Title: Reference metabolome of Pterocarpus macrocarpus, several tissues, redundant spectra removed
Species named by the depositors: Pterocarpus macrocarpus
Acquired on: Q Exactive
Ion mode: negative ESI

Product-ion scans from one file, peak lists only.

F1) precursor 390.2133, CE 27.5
61.9883	100
178.0267	9
179.0314	7
134.0383	6
59.0139	6
133.0295	5
328.1636	5
137.0243	3
135.0412	3
69.9289	3
346.1722	3
177.0197	2
87.0088	2
96.9600	2
188.0437	2
121.0294	2

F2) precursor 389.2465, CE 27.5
80.9652	100
61.9882	89
59.0138	88
255.2326	78
152.9959	39
115.0275	38

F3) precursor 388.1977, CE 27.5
96.9602	100
79.9574	83
61.9883	12
191.0383	11
211.1340	8
80.9652	6
197.1178	5
178.0275	4
309.2064	4
137.0240	3
111.0817	2
134.0374	2
190.0305	2
291.0909	2
291.1959	2
177.0212	2

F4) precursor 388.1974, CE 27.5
61.9882	100
59.0137	43
111.9292	35
80.9650	31
271.1869	22
286.8281	22
323.8269	20
192.1503	20

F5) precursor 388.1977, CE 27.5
96.9601	100
79.9574	78
61.9883	14
191.0387	13
211.1344	7
178.0264	6
80.9653	6
134.0373	4
197.1184	4
111.0817	3
133.0298	3
309.2086	3
59.0138	2

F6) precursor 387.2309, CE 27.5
61.9881	100
365.1338	69
238.2576	69
229.0531	68
209.2495	65
56.9688	61

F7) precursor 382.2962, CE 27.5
59.0138	100

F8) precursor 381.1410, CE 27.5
159.0847	100
91.0221	42
74.9908	22
93.0013	19
161.0639	12
160.0861	7
75.9621	4
59.0137	2
365.1069	2

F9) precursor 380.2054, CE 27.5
61.9883	100
380.2045	5

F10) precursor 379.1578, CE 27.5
116.9286	100
99.9259	76
379.1583	54
115.9208	38
117.9290	7
100.9260	5
61.9883	3
375.1254	2

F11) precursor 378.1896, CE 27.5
61.9883	100
378.1896	4

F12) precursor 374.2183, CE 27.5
61.9883	100
70.0743	46
232.1094	28
59.0137	20
254.9917	14
267.2243	14
199.8616	12
122.9114	11
217.2755	11

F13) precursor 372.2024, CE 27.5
179.0350	100
59.0137	96
226.2139	95
166.1527	86
57.9201	80

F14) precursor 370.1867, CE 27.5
61.9884	100
121.0296	93
69.5754	22
179.0347	13
69.5714	9
55.6771	4

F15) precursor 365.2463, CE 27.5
61.9884	100
71.6146	20
96.9603	18
166.1710	16
74.7581	15
124.3888	14
61.1885	14
85.5089	14
148.6915	13
50.3759	12

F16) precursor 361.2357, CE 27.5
279.2328	100
59.0138	21
361.2361	18
280.2360	13

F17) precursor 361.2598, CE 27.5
59.0138	100
133.4763	15
185.5396	15
101.9629	14
109.1969	13
111.2034	12
76.3903	11

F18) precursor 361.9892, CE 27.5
61.9883	100
219.9776	47
59.0138	14
220.9972	5
204.0003	5
361.9930	4
218.0060	4
217.0027	4

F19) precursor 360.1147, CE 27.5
61.9883	100

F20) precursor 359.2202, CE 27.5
277.2171	100
59.0138	20
359.2202	17
278.2208	13

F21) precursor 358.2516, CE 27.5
315.2315	100
161.8368	60
216.3036	59
81.3240	57
54.2377	54

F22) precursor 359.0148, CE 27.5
217.0030	100
59.0138	87
201.0255	25
174.9925	23
359.0160	6
218.0065	4
157.0353	3
61.9883	3
202.0275	2
69.9800	2
72.9929	2
132.9815	2

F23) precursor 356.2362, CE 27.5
121.0294	100
59.0137	85
85.9525	75
296.0694	73
140.8664	61

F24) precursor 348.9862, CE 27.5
61.9883	100
206.9744	75
207.9752	7

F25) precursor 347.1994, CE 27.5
311.2235	100
211.1334	49
249.1503	36
165.1503	35
250.7908	33
60.9979	28

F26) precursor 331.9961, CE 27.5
61.9883	100
189.9846	47
59.0138	23
201.0256	18
174.9827	10
204.0000	10
290.9940	8
159.0150	5
189.0072	5
188.0068	5
161.9898	4
190.9838	3
161.0125	3
171.9739	3
200.9984	2
304.9677	2
160.0166	2
230.9730	2

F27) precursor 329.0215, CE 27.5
187.0098	100
159.0149	64
59.0138	42
201.0255	14
188.0085	10
170.9787	8
117.0045	7
160.0161	6
168.9993	6
274.9926	4
61.9882	4
329.0230	3
143.0200	2
115.0253	2

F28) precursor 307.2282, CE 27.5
307.2277	100
69.8983	1
96.9600	1

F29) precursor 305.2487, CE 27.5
305.2485	100
59.0138	1
71.0138	1

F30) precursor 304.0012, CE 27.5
61.9883	100
161.9896	19
304.0004	11
204.0001	4
59.0138	4

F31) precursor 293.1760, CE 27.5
221.1547	100
236.1056	69
220.1470	50
293.1761	9
71.0139	8
222.1580	7
205.1237	7
192.1156	7
237.1091	6
177.0921	4
218.0945	2

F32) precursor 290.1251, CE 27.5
72.9930	100
59.0138	80
68.0318	47
83.9542	40

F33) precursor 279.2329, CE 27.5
279.2328	100
59.0137	1

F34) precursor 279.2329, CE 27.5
279.2328	100
70.3030	1
261.2228	1

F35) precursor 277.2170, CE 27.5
277.2170	100
69.9110	1
59.0137	1

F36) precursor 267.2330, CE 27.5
267.2329	100
98.9559	1

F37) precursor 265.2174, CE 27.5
265.2172	100
96.9602	7

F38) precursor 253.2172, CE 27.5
253.2171	100
59.0138	1

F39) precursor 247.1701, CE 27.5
247.1702	100
69.3503	1
231.1392	1

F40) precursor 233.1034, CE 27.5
233.1034	100
217.0721	98
149.0096	74
218.0734	8
74.9907	7
134.9940	7
161.0639	4
150.0092	4
59.0138	3
93.0013	3
136.9734	3

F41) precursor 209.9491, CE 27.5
61.9883	100
209.9490	31

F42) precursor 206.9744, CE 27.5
61.9883	100
206.9744	8

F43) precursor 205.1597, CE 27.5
205.1596	100
189.1284	2
162.8931	1

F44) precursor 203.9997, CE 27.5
61.9883	100
59.0138	3

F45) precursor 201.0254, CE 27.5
59.0138	100
201.0255	13
157.0356	6
159.0147	2

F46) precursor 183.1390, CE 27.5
183.1390	100

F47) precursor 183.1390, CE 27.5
183.1389	100

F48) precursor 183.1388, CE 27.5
183.1391	100
59.0135	1

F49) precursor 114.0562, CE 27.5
114.0561	100
66.0349	2
71.0139	2
86.0247	1
112.0410	1
82.0530	1

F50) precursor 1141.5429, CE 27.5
88.9881	100
1051.5483	48
1052.5518	11
101.0244	2

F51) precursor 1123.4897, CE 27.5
481.2570	100
245.0430	83
152.9959	64
78.9590	61
253.2171	42
1123.4894	19
171.0064	18
482.2600	8
96.9696	5
227.0328	4
254.2207	2

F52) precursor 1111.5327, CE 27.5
88.9881	100
1021.5381	41
1022.5405	9

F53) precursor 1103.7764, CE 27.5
457.3686	100
458.3720	11

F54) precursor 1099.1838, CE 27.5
505.0985	100
300.0274	82
271.0246	46
301.0346	30
255.0297	23
506.1018	9
243.0297	8
151.0037	7
178.9985	4
272.0292	3
227.0349	2
107.0139	2

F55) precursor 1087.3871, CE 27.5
609.1456	100
300.0273	77
271.0246	37
301.0342	21
255.0297	18
610.1491	11
151.0037	6
243.0297	6
272.0291	3
178.9986	3

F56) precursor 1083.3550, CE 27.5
609.1458	100
300.0274	66
271.0247	35
301.0348	27
311.0408	17
179.0349	17
135.0453	16
255.0298	16
149.0092	15
610.1490	12
151.0037	8
243.0297	5
293.0305	4
178.9992	4
87.0088	3
272.0296	3
219.0300	3

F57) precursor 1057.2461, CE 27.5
285.0403	100
593.1509	78
284.0327	13
594.1547	8
286.0437	6
133.0296	3
151.0037	3
300.0273	2

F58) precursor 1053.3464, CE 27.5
285.0405	100
429.2126	7
207.1391	5
189.1284	5
286.0441	5
257.0457	4
101.0245	3
229.0505	2
579.1332	2
73.0294	2
113.0245	2
123.0818	2

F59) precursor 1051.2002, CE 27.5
519.1143	100
299.0197	66
271.0247	44
315.0509	26
135.0453	22
300.0267	17
179.0351	15
293.0305	14
504.0909	13
520.1177	10
193.0505	10
219.0297	9
161.0245	8
325.0568	7
134.0374	6
307.0461	6
243.0295	4
233.0457	4
87.0087	4
133.0296	3
163.0403	3
112.9881	3

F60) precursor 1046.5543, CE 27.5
154.0623	100
133.0296	32
295.2256	30
116.9289	26
571.2070	26
397.1351	24
90.0766	23
210.0769	23
154.8026	22
149.0086	22
121.0300	21
